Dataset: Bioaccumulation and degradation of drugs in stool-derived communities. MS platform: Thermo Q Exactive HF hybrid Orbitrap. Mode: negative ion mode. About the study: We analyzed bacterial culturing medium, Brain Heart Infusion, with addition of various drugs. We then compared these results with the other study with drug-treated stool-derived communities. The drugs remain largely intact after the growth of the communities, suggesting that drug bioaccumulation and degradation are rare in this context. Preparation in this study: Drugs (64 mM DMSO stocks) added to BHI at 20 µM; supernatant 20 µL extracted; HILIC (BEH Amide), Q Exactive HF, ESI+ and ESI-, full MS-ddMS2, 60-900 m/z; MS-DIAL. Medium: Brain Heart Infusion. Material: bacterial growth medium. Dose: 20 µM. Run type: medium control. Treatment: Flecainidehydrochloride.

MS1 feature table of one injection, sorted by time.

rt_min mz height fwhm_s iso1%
1.79 336.120 2.4e5 3 -
1.79 360.178 2.0e5 3 -
1.79 405.116 2.0e5 3 -
1.79 356.122 6.1e5 5 16
1.79 362.194 1.5e5 3 -
1.80 113.035 1.2e6 2 -
1.80 319.078 5.5e5 4 -
1.80 162.042 3.7e5 3 -
1.80 250.057 2.9e5 5 -
1.80 338.110 2.0e5 3 -
1.80 204.051 1.9e5 3 -
1.81 146.938 1.1e6 22 -
1.81 262.091 1.5e5 3 -
1.81 186.113 9.1e5 6 12
1.81 165.078 5.8e5 3 9
1.81 309.101 2.7e5 3 -
1.81 102.948 2.2e5 15 -
1.81 294.028 2.1e5 4 -
1.81 211.083 1.6e5 3 -
1.81 282.156 1.6e5 3 -
1.81 370.209 1.3e5 3 -
1.82 224.114 5.9e5 3 -
1.82 350.143 2.2e5 3 -
1.82 280.068 2.2e5 2 -
1.82 184.074 2.0e5 3 -
1.82 312.167 1.8e5 3 -
1.83 241.083 4.6e5 8 10
1.83 254.125 1.8e5 3 -
1.83 212.104 1.3e5 5 -
1.84 143.046 1.1e6 4 5
1.84 245.078 5.5e5 4 10
1.84 169.061 1.8e5 3 -
1.84 197.056 1.8e5 6 -
1.84 263.088 1.3e5 3 -
1.84 313.114 4.3e5 4 -
1.84 174.933 3.0e5 4 -
1.84 376.209 1.5e5 3 -
1.84 263.104 1.4e5 4 -
1.84 270.146 1.4e5 9 -
1.84 133.022 1.3e5 6 -
1.85 425.241 1.1e6 9 21
1.85 184.061 6.7e5 3 -
1.85 99.044 4.3e5 4 -
1.85 261.088 2.6e5 3 -
1.85 298.054 1.4e5 2 -
1.86 745.358 7.5e5 5 43
1.86 255.072 5.4e5 3 -
1.86 101.004 1.7e5 5 -
1.86 494.201 1.5e5 3 -
1.86 508.278 1.4e5 3 -
1.86 415.184 1.3e5 2 -
1.86 119.034 8.2e5 14 6
1.86 61.987 4.8e5 4 -
1.86 275.039 3.7e5 3 -
1.86 215.049 3.4e5 3 -
1.86 154.061 1.7e5 3 -
1.86 467.251 1.4e5 3 -
1.86 275.071 1.3e5 3 -
1.87 101.024 8.0e5 12 -
1.87 229.119 5.2e5 9 -
1.87 200.056 3.0e5 4 -
1.87 485.262 1.7e5 5 -
1.87 263.058 1.7e5 8 -
1.87 411.225 1.6e5 6 -
1.88 209.104 2.3e5 3 -
1.88 249.055 1.5e5 3 -
1.89 338.172 1.6e6 7 17
1.89 352.152 1.6e5 5 -
1.89 376.224 1.5e5 6 -
1.89 356.256 1.1e6 4 20
1.89 191.001 1.1e6 3 6
1.89 164.057 6.3e5 3 -
1.89 426.150 5.2e5 4 19
1.89 389.097 5.0e5 3 13
1.89 519.210 4.6e5 2 19
1.89 551.215 4.3e5 3 42
1.89 209.049 4.0e5 3 -
1.89 348.133 3.5e5 4 -
1.89 373.034 3.5e5 7 -
1.89 375.152 3.2e5 4 -
1.89 584.367 2.3e5 3 -
1.89 113.007 2.3e5 6 -
1.89 136.991 2.1e5 7 -
1.89 419.113 1.9e5 3 -
1.89 455.168 1.6e5 3 -
1.90 152.057 1.5e6 3 6
1.90 231.044 1.0e6 9 10
1.90 124.062 7.1e5 3 -
1.90 389.157 5.9e5 5 -
1.90 588.269 5.5e5 3 22
1.90 441.199 3.9e5 4 -
1.90 327.029 3.5e5 6 -
1.90 152.002 2.0e5 3 -
1.90 295.091 2.0e5 8 -
1.90 459.156 1.5e5 6 -
1.90 489.200 1.3e5 3 -
1.91 336.120 1.0e6 3 19
1.91 518.226 4.8e5 4 32
1.91 175.024 3.7e5 11 -
1.91 228.069 2.3e5 5 -
1.91 226.145 1.8e5 3 -
1.91 232.119 1.3e5 5 -
1.91 361.162 9.9e5 5 15
1.91 271.145 4.5e5 3 -
1.91 370.199 2.0e5 5 -
1.91 271.111 1.5e5 5 -
1.91 323.106 1.3e5 5 -
1.92 427.137 5.7e5 2 -
1.92 108.019 2.8e5 3 -
1.92 566.284 2.8e5 5 -
1.92 285.084 2.6e5 3 -
1.92 477.197 1.8e5 5 -
1.92 303.120 1.7e5 6 -
1.92 401.119 1.4e5 2 -
1.92 479.062 1.3e5 3 -
1.93 201.034 1.4e6 4 10
1.93 152.023 7.0e5 3 -
1.93 429.145 6.8e5 3 21
1.93 228.101 6.8e5 5 -
1.93 472.194 6.4e5 4 36
1.93 353.068 5.0e5 2 -
1.93 303.060 4.5e5 2 -
1.93 132.056 4.0e5 3 -
1.93 311.065 3.3e5 5 -
1.93 296.956 3.0e5 3 -
1.93 113.803 2.6e5 3 -
1.93 505.267 2.5e5 3 -
1.93 385.148 2.3e5 2 -
1.93 113.806 2.2e5 3 -
1.93 552.199 2.1e5 3 -
1.93 167.001 2.0e5 15 -
1.93 416.204 1.9e5 4 -
1.93 265.065 1.9e5 6 -
1.93 214.022 1.7e5 3 -
1.93 267.010 1.6e5 7 -
1.93 402.152 1.5e5 6 -
1.93 331.022 1.5e5 18 -
1.93 232.083 1.5e5 12 -
1.93 590.226 1.4e5 3 -
1.93 92.006 1.4e5 14 -
1.93 555.140 1.3e5 5 -
1.94 89.024 1.5e6 6 -
1.94 152.986 1.3e6 4 -
1.94 263.081 1.1e6 5 18
1.94 265.019 1.1e6 3 -
1.94 172.097 6.9e5 3 -
1.94 157.036 6.5e5 3 -
1.94 466.148 6.3e5 2 26
1.94 425.205 3.9e5 4 -
1.94 82.953 3.2e5 9 -
1.94 404.183 2.4e5 3 -
1.94 194.012 1.9e5 4 -
1.94 325.081 1.8e5 4 -
1.94 521.226 1.8e5 3 -
1.94 180.033 1.5e5 3 -
1.94 248.080 1.5e5 3 -
1.94 228.044 1.4e5 2 -
1.94 310.079 1.4e5 3 -
1.94 216.051 1.4e5 7 -
1.94 188.092 6.1e5 10 11
1.94 200.092 5.5e5 9 14
1.94 174.040 4.3e5 14 -
1.94 429.200 4.1e5 3 15
1.94 315.081 2.7e5 4 -
1.94 363.167 2.6e5 3 -
1.94 571.289 1.9e5 2 -
1.94 135.970 1.8e5 8 -
1.94 209.012 1.8e5 4 -
1.94 351.094 1.5e5 5 -
1.94 281.025 1.5e5 3 -
1.94 181.017 1.4e5 6 -
1.94 204.070 1.3e5 3 -
1.95 201.088 1.2e6 5 12
1.95 293.115 5.2e5 3 21
1.95 629.237 4.2e5 2 46
1.95 211.028 3.5e5 19 -
1.96 154.980 3.8e5 5 -
1.96 386.157 3.0e5 5 -
1.96 494.179 2.8e5 3 -
1.96 131.034 2.7e5 8 -
1.96 572.273 2.1e5 3 -
1.96 390.240 2.1e5 3 -
1.96 602.321 1.5e5 3 -
1.96 473.278 1.3e5 5 -
1.96 570.351 2.4e5 4 50
1.96 252.948 2.3e5 4 -
1.96 173.071 2.2e5 2 -
1.96 323.092 1.8e5 3 -
1.97 94.980 7.2e5 2 -
1.97 290.071 3.6e5 3 -
1.97 185.056 2.2e5 8 -
1.97 381.152 1.5e5 3 -
1.97 181.098 1.4e5 3 -
1.98 255.072 1.1e6 4 10
1.98 311.140 3.0e5 3 -
1.99 89.024 1.6e6 3 4
1.99 313.114 9.7e5 4 -
1.99 202.072 5.2e5 15 -
1.99 456.233 3.6e5 3 26
1.99 439.293 2.5e5 6 32
1.99 114.055 2.5e5 6 -
1.99 477.247 2.4e5 2 -
1.99 378.217 1.9e5 4 -
1.99 393.098 1.8e5 3 -
1.99 271.130 1.5e5 5 -
1.99 163.061 1.5e5 4 -
1.99 182.068 1.5e5 3 -
1.99 554.273 1.4e5 6 -
1.99 405.236 1.3e5 4 -
1.99 158.045 1.3e6 4 7
1.99 225.061 1.1e6 7 8
1.99 338.110 9.3e5 3 14
1.99 219.077 4.0e5 4 -
1.99 213.034 3.7e5 5 -
1.99 283.120 3.4e5 2 -
1.99 71.013 3.4e5 7 -
1.99 363.129 3.3e5 2 -
1.99 250.133 2.5e5 3 -
1.99 143.034 2.4e5 6 -
1.99 296.100 2.4e5 3 -
1.99 198.077 2.4e5 3 -
1.99 275.071 2.2e5 4 -
1.99 522.304 2.1e5 3 30
1.99 157.014 1.9e5 9 -
1.99 275.059 1.9e5 4 -
1.99 269.088 1.7e5 4 -
1.99 187.018 1.6e5 3 -
1.99 123.056 1.5e5 4 -
2.00 241.083 1.1e6 3 9
2.00 94.980 1.1e6 3 -
2.00 113.024 4.8e5 7 -
2.00 367.105 4.6e5 6 15
2.00 285.113 3.7e5 3 -
2.00 368.194 3.7e5 3 16
2.00 414.200 3.4e5 3 -
2.00 325.152 2.2e5 3 -
2.00 113.008 2.1e5 7 -
2.00 431.192 2.0e5 4 -
2.00 62.284 1.9e5 2 -
2.00 98.035 1.9e5 3 -
2.00 169.098 1.8e5 2 -
2.00 62.283 1.8e5 3 -
2.00 312.132 1.6e5 2 -
2.00 271.145 1.5e5 3 -
2.00 349.061 1.5e5 3 -
2.00 366.109 1.4e5 6 -
2.00 287.110 1.4e5 2 -
2.01 184.072 9.1e5 3 -
2.01 298.130 4.5e5 3 21
2.01 493.315 2.9e5 3 43
2.01 275.045 2.6e5 2 -
2.01 404.171 2.3e5 3 -
2.01 248.023 2.1e5 6 -
2.01 530.239 2.1e5 3 32
2.01 411.108 1.8e5 4 -
2.01 590.251 1.6e5 2 -
2.01 399.225 1.4e5 4 -
2.01 557.258 1.4e5 3 -
2.01 61.987 5.5e5 4 -
2.01 242.052 4.7e5 8 -
2.01 198.088 3.0e5 3 -
2.01 388.209 2.0e5 5 -
2.01 149.045 1.6e5 7 -
2.01 468.247 1.5e5 6 -
2.02 306.157 9.4e5 2 12
2.02 625.303 5.3e5 3 30
2.02 352.163 2.2e5 2 -
2.02 402.225 1.4e5 3 -
2.03 372.157 3.7e5 4 27
2.03 299.034 3.6e5 3 -
2.03 244.169 3.5e5 3 -
2.03 397.209 3.2e5 3 -
2.03 311.159 2.4e5 3 -
2.03 450.236 2.0e5 3 -
2.03 199.181 1.7e5 3 -
2.03 78.779 1.7e5 5 -
2.03 550.337 1.5e5 2 -
2.03 78.781 1.4e5 6 -
2.03 340.224 1.5e6 9 19
2.03 214.083 1.4e6 3 -
2.03 116.071 8.0e5 26 8
2.03 279.148 4.7e5 3 -
2.03 60.793 4.7e5 3 -
2.03 458.263 4.0e5 2 -
2.03 343.096 3.9e5 3 -
2.03 60.792 3.8e5 3 -
2.03 690.384 2.9e5 3 29
2.03 306.167 2.5e5 3 -
2.03 418.256 2.0e5 3 -
2.03 406.235 1.8e5 3 -
2.03 150.055 1.7e5 2 -
2.03 333.029 1.6e5 4 -
2.03 289.104 1.5e5 3 -
2.04 316.167 7.8e5 3 -
2.04 354.141 3.6e5 4 -
2.04 582.315 3.6e5 3 37
2.04 225.052 2.0e5 6 -
2.04 195.113 1.9e5 3 -
2.05 887.469 1.0e6 3 55
2.05 376.225 8.0e5 3 30
2.05 346.141 5.5e5 2 -
2.05 247.039 4.9e5 3 -
2.05 212.092 3.6e5 3 -
2.05 399.262 3.5e5 3 -
2.05 268.032 2.8e5 5 -
2.05 383.194 2.0e5 14 -
2.05 489.272 2.0e5 5 49
2.05 503.255 1.5e5 2 -
2.05 538.361 1.5e5 3 -
2.05 434.158 1.5e5 4 -
2.05 443.204 1.5e5 3 -
2.05 558.258 1.3e5 3 -
2.06 283.120 1.5e6 2 17
2.06 329.126 4.0e5 2 -
2.06 344.097 3.0e5 3 -
2.06 390.168 2.7e5 3 -
2.06 124.040 2.5e5 27 -
2.06 266.115 5.6e5 3 16
2.06 235.120 5.4e5 2 -
2.06 496.315 1.7e5 3 -
2.07 226.862 1.2e6 3 -
2.07 144.909 7.4e5 3 -
2.07 192.077 6.6e5 3 12
2.07 216.930 2.8e5 6 -
2.07 80.964 2.7e5 2 -
2.07 225.865 2.4e5 2 -
2.07 246.848 2.3e5 3 -
2.07 439.140 1.8e5 4 -
2.07 143.901 1.6e5 2 -
2.08 231.932 8.7e5 22 -
2.08 306.157 3.9e5 3 -
2.08 211.082 3.2e5 3 -
2.08 575.203 3.0e5 3 33
2.08 523.124 2.3e5 3 -
2.08 215.086 2.0e5 6 -
2.08 125.024 1.5e5 4 -
2.08 413.277 1.4e5 8 -
2.08 467.080 1.1e6 2 18
2.08 267.092 9.4e5 2 10
2.08 634.326 8.8e5 3 36
2.08 322.072 7.8e5 3 12
2.08 165.076 6.0e5 3 -
2.08 412.209 5.0e5 3 16
2.08 240.099 4.3e5 3 -
2.08 421.137 2.8e5 2 19
2.08 352.163 2.8e5 2 -
2.08 145.991 2.1e5 4 -
2.08 487.187 2.1e5 3 -
2.08 332.114 2.0e5 3 -
2.08 297.049 1.8e5 3 -
2.08 313.098 1.4e5 3 -
2.08 201.053 1.3e5 3 -
2.09 173.056 1.4e6 3 6
2.09 519.159 1.2e6 3 25
2.09 295.053 4.6e5 3 -
2.09 442.218 3.7e5 3 -
2.09 537.239 3.2e5 2 -
2.09 358.083 2.1e5 3 -
2.09 588.308 1.7e5 3 -
2.09 391.220 1.4e5 3 -
2.10 316.167 1.1e6 2 17
2.10 113.035 8.0e5 3 -
2.10 509.237 4.7e5 2 23
2.10 143.045 3.4e5 3 -
2.10 404.113 3.0e5 3 -
2.10 364.201 2.3e5 3 -
2.10 391.149 2.1e5 2 -
2.10 527.157 2.1e5 3 -
2.10 763.372 1.7e5 2 47
2.10 685.360 1.6e5 2 -
2.10 191.002 1.4e5 3 -
2.10 558.225 1.4e5 3 -
2.11 375.121 2.5e5 2 -
2.11 539.267 2.1e5 2 -
2.11 245.114 8.6e5 5 10
2.11 493.188 2.5e5 2 -
2.11 303.050 1.7e5 3 -
2.11 125.035 1.6e5 3 -
2.11 135.030 1.3e5 3 -
2.11 359.108 1.3e5 4 -
2.12 405.224 1.4e6 3 19
2.12 441.236 9.2e5 3 20
2.12 259.130 7.2e5 8 12
2.12 234.101 6.9e5 2 -
2.12 61.987 5.3e5 3 -
2.12 153.066 3.6e5 3 -
2.12 100.003 2.9e5 4 -
2.12 264.076 2.6e5 2 -
2.12 281.125 2.1e5 2 -
2.12 454.232 2.0e5 2 -
2.12 443.178 1.6e5 3 -
2.13 625.336 1.6e6 3 39
2.13 326.209 1.5e6 5 21
2.13 261.055 7.6e5 3 -
2.13 378.143 5.1e5 4 17
2.13 671.306 2.7e5 3 40
2.13 392.220 2.4e5 3 -
2.13 361.137 1.8e5 3 -
2.13 385.246 1.7e5 3 -
2.13 285.157 1.6e5 2 -
